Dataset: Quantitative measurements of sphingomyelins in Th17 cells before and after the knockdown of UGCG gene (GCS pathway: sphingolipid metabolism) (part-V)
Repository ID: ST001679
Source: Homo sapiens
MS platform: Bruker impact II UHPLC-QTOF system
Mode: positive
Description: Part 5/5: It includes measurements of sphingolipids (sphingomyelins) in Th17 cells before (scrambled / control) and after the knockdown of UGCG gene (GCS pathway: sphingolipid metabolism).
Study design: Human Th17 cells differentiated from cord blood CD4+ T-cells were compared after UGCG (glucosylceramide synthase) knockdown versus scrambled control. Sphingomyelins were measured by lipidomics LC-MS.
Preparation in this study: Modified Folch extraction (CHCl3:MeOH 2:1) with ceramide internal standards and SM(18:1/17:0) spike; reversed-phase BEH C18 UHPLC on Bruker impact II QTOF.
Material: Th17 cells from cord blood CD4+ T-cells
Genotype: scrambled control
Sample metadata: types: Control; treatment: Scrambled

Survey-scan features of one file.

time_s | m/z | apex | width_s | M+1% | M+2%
457 | 770.530 | 9.5e2 | 3 | - | -
457 | 521.325 | 8.0e2 | 32 | - | -
457 | 898.719 | 3.1e3 | 5 | 61 | -
457 | 835.603 | 1.5e3 | 8 | 56 | -
457 | 702.531 | 1.4e3 | 69 | - | -
458 | 732.607 | 2.5e3 | 8 | - | -
458 | 701.522 | 1.4e3 | 7 | - | -
458 | 702.654 | 9.1e2 | 3 | - | -
458 | 567.414 | 8.2e2 | 5 | - | -
458 | 659.508 | 7.9e2 | 17 | - | -
458 | 243.285 | 7.9e2 | 17 | - | -
458 | 370.256 | 5.0e3 | 128 | - | -
458 | 753.541 | 2.4e3 | 5 | 55 | -
458 | 804.679 | 1.4e3 | 4 | - | -
458 | 624.625 | 1.2e3 | 4 | - | -
458 | 685.549 | 8.4e2 | 7 | - | -
458 | 725.517 | 8.2e2 | 21 | - | -
458 | 593.940 | 8.0e2 | 15 | 86 | -
458 | 393.292 | 7.9e2 | 41 | - | -
458 | 355.259 | 7.9e2 | 26 | - | -
458 | 716.541 | 7.8e2 | 11 | - | -
458 | 694.460 | 7.7e2 | 28 | - | -
459 | 565.552 | 2.7e3 | 3 | 39 | -
459 | 605.543 | 1.8e3 | 4 | - | -
459 | 621.518 | 1.7e3 | 4 | 42 | -
459 | 676.655 | 1.1e3 | 4 | - | -
460 | 642.598 | 1.3e3 | 5 | 61 | -
460 | 414.266 | 1.2e3 | 119 | - | -
460 | 836.616 | 8.9e2 | 4 | - | -
460 | 747.549 | 8.7e2 | 4 | - | -
460 | 479.478 | 1.7e3 | 5 | 31 | -
460 | 679.476 | 1.3e3 | 503 | - | -
460 | 668.649 | 1.1e3 | 4 | - | -
460 | 814.701 | 1.0e3 | 4 | - | -
460 | 796.697 | 9.4e2 | 7 | - | -
460 | 704.511 | 9.0e2 | 17 | - | -
460 | 618.613 | 8.6e2 | 3 | - | -
460 | 792.563 | 7.6e2 | 46 | - | -
461 | 920.303 | 4.0e3 | 4 | - | -
461 | 922.303 | 3.6e3 | 4 | 59 | 40
461 | 872.704 | 2.8e3 | 7 | 81 | 25
461 | 817.626 | 1.7e3 | 7 | 64 | -
461 | 835.629 | 1.5e3 | 4 | - | -
461 | 861.655 | 9.2e2 | 6 | - | -
461 | 862.655 | 8.6e2 | 3 | - | -
461 | 921.304 | 3.8e3 | 4 | - | -
461 | 453.462 | 1.1e3 | 3 | - | -
461 | 706.586 | 8.5e2 | 23 | - | -
462 | 846.690 | 1.9e3 | 6 | - | -
462 | 849.616 | 1.5e3 | 11 | 62 | -
462 | 302.284 | 9.4e2 | 101 | - | -
462 | 859.671 | 8.3e2 | 13 | - | -
462 | 729.594 | 1.4e3 | 5 | 44 | -
463 | 713.524 | 6.0e3 | 95 | - | -
463 | 721.572 | 5.3e3 | 4 | 48 | -
463 | 829.710 | 2.0e3 | 9 | 61 | -
463 | 724.640 | 1.9e3 | 7 | 59 | -
463 | 290.054 | 1.8e3 | 137 | - | -
463 | 797.600 | 9.1e2 | 5 | - | -
463 | 661.547 | 8.4e2 | 15 | - | -
463 | 647.411 | 7.8e2 | 23 | - | -
463 | 308.034 | 7.8e2 | 5 | - | -
463 | 457.267 | 7.5e2 | 8 | - | -
463 | 699.590 | 6.1e3 | 4 | 51 | 16
463 | 745.570 | 3.2e3 | 7 | 63 | 31
463 | 720.551 | 1.5e3 | 15 | - | -
463 | 678.522 | 1.0e3 | 8 | - | -
463 | 828.685 | 9.6e2 | 7 | - | -
463 | 297.238 | 8.1e2 | 22 | - | -
463 | 535.331 | 7.7e2 | 14 | - | -
463 | 569.360 | 7.6e2 | 10 | - | -
464 | 771.585 | 1.5e3 | 8 | 70 | -
464 | 847.691 | 1.1e3 | 6 | - | -
464 | 569.495 | 7.5e2 | 44 | - | -
465 | 348.273 | 5.9e3 | 504 | - | -
465 | 719.553 | 2.4e3 | 7 | - | -
465 | 658.636 | 1.6e3 | 5 | 57 | -
465 | 698.626 | 1.5e3 | 7 | - | -
465 | 371.256 | 1.4e3 | 103 | - | -
465 | 258.276 | 9.4e2 | 96 | - | -
465 | 804.534 | 8.1e2 | 12 | - | -
465 | 750.655 | 1.0e3 | 7 | - | -
466 | 760.538 | 7.8e2 | 6 | - | -
467 | 703.539 | 4.9e3 | 8 | 47 | -
467 | 1054.284 | 3.7e3 | 4 | 105 | 98
467 | 493.495 | 1.1e3 | 7 | - | -
467 | 746.558 | 1.0e3 | 169 | - | -
467 | 915.676 | 1.1e3 | 5 | 65 | -
467 | 226.103 | 7.8e2 | 37 | - | -
468 | 387.231 | 1.9e3 | 120 | - | -
468 | 687.564 | 1.9e3 | 8 | - | -
468 | 720.682 | 8.9e2 | 4 | - | -
468 | 847.657 | 8.8e2 | 10 | - | -
468 | 681.489 | 8.6e2 | 27 | - | -
468 | 906.840 | 1.6e3 | 5 | 59 | -
468 | 836.591 | 8.6e2 | 22 | - | -
468 | 609.377 | 7.6e2 | 8 | - | -
469 | 688.594 | 4.0e3 | 4 | 44 | -
469 | 708.693 | 1.1e3 | 3 | - | -
469 | 650.640 | 4.1e3 | 4 | 57 | -
469 | 809.566 | 2.9e3 | 6 | 68 | 58
469 | 837.631 | 1.4e3 | 11 | - | -
469 | 679.517 | 1.0e3 | 4 | - | -
469 | 341.839 | 8.9e2 | 7 | - | -
469 | 889.652 | 7.8e2 | 9 | - | -
470 | 863.632 | 1.8e3 | 10 | - | -
470 | 835.582 | 9.6e2 | 7 | - | -
470 | 660.566 | 8.2e2 | 5 | - | -
470 | 1030.694 | 7.9e2 | 15 | - | -
471 | 811.615 | 5.7e3 | 7 | 59 | 24
471 | 790.686 | 4.2e3 | 7 | 57 | 22
471 | 795.641 | 1.9e3 | 6 | 65 | -
471 | 607.452 | 1.7e3 | 10 | 65 | -
471 | 842.705 | 1.4e3 | 8 | - | -
471 | 779.682 | 1.2e3 | 5 | - | -
471 | 691.487 | 1.2e3 | 23 | 65 | -
471 | 780.695 | 1.2e3 | 4 | - | -
471 | 577.514 | 8.2e2 | 10 | - | -
471 | 768.397 | 2.4e3 | 139 | - | -
471 | 628.495 | 1.3e3 | 240 | - | -
471 | 864.634 | 1.3e3 | 12 | - | -
471 | 794.717 | 7.5e2 | 3 | - | -
472 | 880.711 | 3.2e3 | 4 | 80 | 32
472 | 767.401 | 2.5e3 | 149 | - | -
472 | 995.321 | 2.4e3 | 4 | 95 | 57
472 | 994.320 | 2.4e3 | 4 | - | -
472 | 843.724 | 2.1e3 | 6 | 54 | -
472 | 1035.528 | 1.9e3 | 3 | 51 | 34
472 | 1023.501 | 1.7e3 | 3 | 88 | -
472 | 495.268 | 1.1e3 | 3 | - | -
472 | 521.325 | 9.1e2 | 26 | - | -
472 | 649.512 | 8.4e2 | 17 | - | -
472 | 885.666 | 5.7e3 | 3 | 68 | 23
472 | 463.307 | 2.6e3 | 3 | 56 | -
472 | 1025.499 | 2.3e3 | 4 | 65 | 53
472 | 464.306 | 1.7e3 | 3 | - | -
472 | 1033.529 | 1.4e3 | 3 | 74 | -
472 | 798.561 | 1.3e3 | 4 | 57 | 72
472 | 927.754 | 1.2e3 | 5 | - | -
472 | 754.682 | 1.1e3 | 6 | - | -
472 | 494.268 | 9.7e2 | 3 | - | -
472 | 838.632 | 9.2e2 | 8 | - | -
472 | 768.703 | 9.0e2 | 2 | - | -
472 | 689.561 | 8.6e2 | 6 | - | -
472 | 720.520 | 8.4e2 | 3 | - | -
472 | 774.559 | 7.6e2 | 7 | - | -
473 | 709.510 | 1.2e3 | 11 | - | -
473 | 289.058 | 8.9e2 | 5 | - | -
473 | 385.341 | 7.6e2 | 8 | - | -
473 | 311.886 | 7.5e2 | 21 | - | -
474 | 926.751 | 1.5e3 | 6 | - | -
474 | 520.329 | 1.0e3 | 139 | - | -
474 | 445.117 | 1.0e3 | 79 | - | -
474 | 616.458 | 1.4e3 | 37 | - | -
474 | 405.347 | 1.2e3 | 58 | - | -
474 | 681.491 | 7.9e2 | 9 | - | -
475 | 847.693 | 8.7e2 | 3 | - | -
475 | 533.525 | 2.2e3 | 5 | 44 | -
475 | 484.381 | 1.5e3 | 34 | - | -
475 | 725.519 | 1.2e3 | 15 | 51 | -
476 | 287.219 | 4.4e3 | 327 | - | -
476 | 595.447 | 1.8e3 | 6 | 49 | 63
476 | 652.655 | 1.7e3 | 4 | 49 | -
476 | 550.552 | 1.7e3 | 5 | 50 | -
476 | 572.433 | 1.6e3 | 29 | - | -
476 | 704.511 | 1.3e3 | 36 | - | -
476 | 706.503 | 1.0e3 | 20 | - | -
476 | 725.524 | 9.5e2 | 4 | 63 | -
476 | 861.676 | 8.8e2 | 10 | - | -
477 | 877.647 | 1.7e3 | 11 | 58 | -
477 | 394.349 | 1.3e3 | 470 | - | -
477 | 838.404 | 9.3e2 | 29 | - | -
477 | 620.432 | 8.8e2 | 65 | - | -
477 | 900.734 | 2.4e3 | 7 | 68 | 27
477 | 856.718 | 1.4e3 | 8 | 83 | -
477 | 509.489 | 1.0e3 | 4 | - | -
477 | 704.687 | 9.3e2 | 4 | - | -
478 | 752.671 | 2.4e3 | 6 | 54 | -
478 | 675.585 | 2.0e3 | 4 | 50 | -
478 | 696.681 | 1.7e3 | 4 | 49 | -
478 | 1128.302 | 1.6e3 | 3 | 79 | 71
478 | 747.619 | 1.4e3 | 8 | - | -
478 | 646.406 | 1.3e3 | 98 | 41 | -
478 | 748.621 | 1.1e3 | 8 | - | -
478 | 757.626 | 1.1e3 | 7 | - | -
478 | 466.249 | 1.1e3 | 114 | - | -
478 | 524.536 | 9.8e2 | 5 | - | -
478 | 535.505 | 8.6e2 | 4 | - | -
478 | 458.344 | 8.2e2 | 38 | - | -
478 | 691.559 | 4.3e3 | 4 | 45 | 23
478 | 507.510 | 3.5e3 | 5 | 34 | -
478 | 773.601 | 3.4e3 | 6 | 57 | 29
478 | 425.396 | 2.5e3 | 4 | 35 | -
478 | 367.333 | 2.0e3 | 100 | - | -
478 | 718.578 | 1.8e3 | 4 | 45 | -
478 | 701.601 | 1.6e3 | 6 | 60 | -
478 | 705.505 | 1.5e3 | 19 | - | -
478 | 349.275 | 1.4e3 | 58 | - | -
478 | 571.426 | 1.1e3 | 60 | - | -
479 | 874.722 | 2.1e3 | 6 | 57 | -
